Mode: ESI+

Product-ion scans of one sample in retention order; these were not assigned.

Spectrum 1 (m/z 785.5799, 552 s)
• 785.577 100
• 783.873 3
• 783.608 5
• 783.510 1
• 782.604 2
• 782.479 2
• 774.931 1
• 731.818 2
• 503.290 2
• 480.342 1
• 445.295 2
• 374.271 1
• 307.204 2
• 283.267 2
• 279.171 2
• 157.129 2
• 143.110 2
• 117.091 3

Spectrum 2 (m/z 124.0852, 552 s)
• 124.087 100
• 107.058 1
• 96.059 1
• 84.043 2
• 83.058 5
• 82.938 1

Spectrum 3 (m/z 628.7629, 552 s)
• 628.756 100
• 626.504 8
• 626.432 9
• 625.941 17
• 625.502 23
• 625.434 12
• 625.054 7
• 582.491 7
• 438.274 9
• 411.367 9
• 389.249 8
• 283.254 7
• 253.106 9
• 213.794 11
• 196.132 9
• 191.134 8
• 148.104 7
• 117.092 9

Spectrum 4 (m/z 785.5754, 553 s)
• 785.575 100
• 784.029 1
• 783.620 3
• 783.582 3
• 783.541 3
• 782.486 2
• 781.839 1
• 781.631 2
• 781.589 2
• 380.284 1
• 369.298 1
• 345.190 1
• 336.740 1
• 256.236 1
• 255.232 1
• 169.194 1
• 123.077 1
• 87.045 1

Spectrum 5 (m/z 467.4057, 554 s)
• 467.410 100
• 465.400 5
• 465.207 3
• 447.405 2
• 434.424 2
• 405.234 3
• 347.184 2
• 275.273 2
• 226.221 3
• 225.069 3
• 215.178 3
• 203.135 2
• 182.117 2
• 177.134 3
• 174.091 2
• 161.095 3
• 140.077 3
• 100.092 4

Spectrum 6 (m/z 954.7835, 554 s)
• 954.793 12
• 950.730 8
• 938.756 14
• 937.748 18
• 873.619 10
• 688.482 8
• 649.535 8
• 577.468 10
• 506.419 10
• 505.409 10
• 441.332 9
• 434.356 11
• 433.356 14
• 289.236 45
• 285.817 9
• 228.129 11
• 217.184 17
• 145.122 100

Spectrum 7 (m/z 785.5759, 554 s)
• 785.573 100
• 783.562 3
• 783.517 4
• 697.989 3
• 629.520 3
• 545.372 3
• 533.349 5
• 527.324 3
• 479.541 5
• 464.398 3
• 388.259 3
• 367.239 3
• 351.252 3
• 241.248 4
• 237.166 4
• 199.174 3
• 166.123 4
• 89.062 3

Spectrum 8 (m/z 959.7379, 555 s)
• 959.736 100
• 957.697 2
• 956.780 2
• 955.782 5
• 939.769 2
• 938.745 6
• 650.530 2
• 578.475 2
• 577.467 1
• 505.411 1
• 433.385 1
• 433.350 2
• 290.245 2
• 289.239 4
• 217.178 2
• 184.891 1
• 146.127 3
• 145.121 11

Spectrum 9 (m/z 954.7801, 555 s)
• 952.651 9
• 951.684 9
• 950.712 5
• 938.762 8
• 937.763 16
• 867.708 5
• 721.592 5
• 649.524 10
• 578.484 5
• 577.474 11
• 505.413 11
• 433.348 6
• 361.292 8
• 290.239 4
• 289.238 33
• 217.175 15
• 146.128 10
• 145.122 100

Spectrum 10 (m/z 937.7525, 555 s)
• 937.767 3
• 935.698 3
• 934.648 3
• 934.577 3
• 933.671 6
• 852.094 3
• 851.600 4
• 832.092 2
• 577.462 4
• 361.294 4
• 361.231 2
• 290.240 7
• 289.234 21
• 255.237 3
• 217.179 14
• 217.155 3
• 146.125 13
• 145.123 100

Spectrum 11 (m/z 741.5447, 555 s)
• 741.548 100
• 739.565 7
• 738.564 2
• 701.456 3
• 696.940 3
• 579.361 2
• 486.296 2
• 485.283 5
• 465.329 2
• 439.344 2
• 417.256 2
• 349.181 2
• 328.260 2
• 326.302 3
• 317.205 2
• 197.059 2
• 185.091 3
• 177.113 2

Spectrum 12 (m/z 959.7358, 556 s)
• 959.733 100
• 957.744 1
• 957.619 1
• 956.793 2
• 956.703 1
• 955.782 6
• 939.784 1
• 938.768 3
• 650.522 1
• 578.471 1
• 505.399 1
• 361.307 1
• 290.242 3
• 289.236 5
• 217.182 2
• 175.139 1
• 146.127 3
• 145.122 15
